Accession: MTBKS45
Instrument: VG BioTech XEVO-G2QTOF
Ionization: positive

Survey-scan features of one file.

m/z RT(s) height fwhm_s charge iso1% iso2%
236.993 53 3.9e3 2 - - -
515.214 53 2.0e3 2 - - -
238.564 53 8.5e2 1 - - -
296.067 53 4.7e4 2 - - -
269.096 53 9.3e2 1 - - -
130.051 53 8.8e3 3 - - -
280.094 53 1.4e3 2 - - -
132.066 53 8.9e2 2 - - -
258.111 53 3.8e4 2 - - -
553.169 53 3.4e3 1 1 25 -
279.050 53 1.6e3 3 - - -
148.061 53 6.2e3 2 - - -
249.039 53 1.6e3 2 - - -
84.045 53 1.1e3 2 - - -
259.115 53 4.3e3 2 - - -
373.030 53 1.9e3 2 - - -
260.117 54 8.6e2 2 - - -
410.987 54 9.5e2 2 - - -
617.169 54 8.6e2 2 - - -
335.075 54 2.1e3 3 - - -
247.059 55 2.0e3 3 - - -
173.021 55 1.2e3 2 - - -
285.014 56 1.0e3 4 - - -
353.088 57 1.7e3 2 - - -
353.084 57 2.4e3 1 1 16 -
533.228 57 1.8e3 1 1 27 -
455.116 57 9.5e3 2 1 20 11
368.168 57 1.1e3 1 1 34 -
400.116 57 1.1e3 1 - - -
532.224 57 7.2e3 1 - - -
399.110 57 1.1e3 1 - - -
296.066 57 8.8e2 1 - - -
154.027 57 1.2e3 1 - - -
231.135 58 2.5e3 1 - - -
116.071 58 4.3e5 2 1 7 1
381.080 58 2.4e4 1 1 16 12
70.066 58 1.5e4 3 1 6 -
162.077 58 1.7e3 2 - - -
800.304 58 1.1e3 1 1 49 19
620.241 58 6.4e3 2 1 27 8
458.187 58 2.7e4 2 1 22 5
1142.421 58 8.5e2 1 1 46 23
217.120 59 9.5e2 2 - - -
97.029 59 2.5e3 3 1 9 -
553.120 59 1.1e3 2 - - -
344.080 59 1.1e3 1 - - -
69.034 59 1.4e3 3 - - -
127.040 59 1.2e4 3 1 10 -
85.029 59 5.1e3 3 1 6 -
196.047 59 4.2e3 2 - - -
343.124 59 2.0e3 3 - - -
271.082 59 1.2e3 2 - - -
99.045 59 1.2e3 3 - - -
505.177 59 9.6e2 2 - - -
325.114 60 7.4e3 3 1 16 3
145.050 60 6.7e3 3 1 9 -
182.031 60 1.9e3 2 1 10 10
109.029 60 1.9e3 3 - - -
289.093 60 1.5e3 3 1 18 -
115.040 60 8.5e2 3 - - -
163.061 60 2.7e3 3 - - -
358.099 60 2.2e3 2 - - -
118.033 60 8.9e2 2 - - -
543.133 60 3.2e3 4 - - -
275.993 61 9.3e2 2 - - -
622.255 61 1.3e3 3 - - -
219.098 61 8.7e2 6 - - -
460.202 62 8.6e3 4 1 25 6
365.105 62 2.0e3 7 - - -
118.087 62 8.4e3 5 1 8 -
396.035 62 9.7e2 2 - - -
72.082 63 1.8e3 4 - - -
543.136 63 1.3e3 2 - - -
396.036 65 1.3e3 4 - - -
275.994 65 1.2e3 5 - - -
541.144 65 1.0e3 4 2 39 -
396.040 65 8.4e2 2 - - -
362.100 66 1.3e3 3 - - -
275.995 68 9.3e2 2 - - -
460.203 69 1.1e3 7 1 29 -
277.973 69 2.0e3 6 - - -
322.971 70 1.4e3 3 - - -
131.035 72 1.1e3 4 - - -
175.025 73 8.9e2 6 - - -
72.082 74 1.8e3 3 - - -
358.100 75 9.0e2 5 - - -
182.031 75 8.5e2 3 - - -
72.082 76 1.3e3 2 - - -
219.099 79 1.7e3 3 - - -
182.032 83 2.5e3 4 - - -
118.033 83 9.6e2 3 - - -
344.085 84 1.1e3 3 - - -
128.951 86 9.0e2 1 1 11 -
150.060 88 2.2e3 5 - - -
133.033 88 1.9e3 4 1 8 10
309.095 92 1.7e3 4 - - -
162.023 93 9.6e2 4 - - -
309.094 93 1.4e3 3 - - -
179.049 93 2.5e3 5 - - -
233.060 93 1.0e3 4 1 10 -
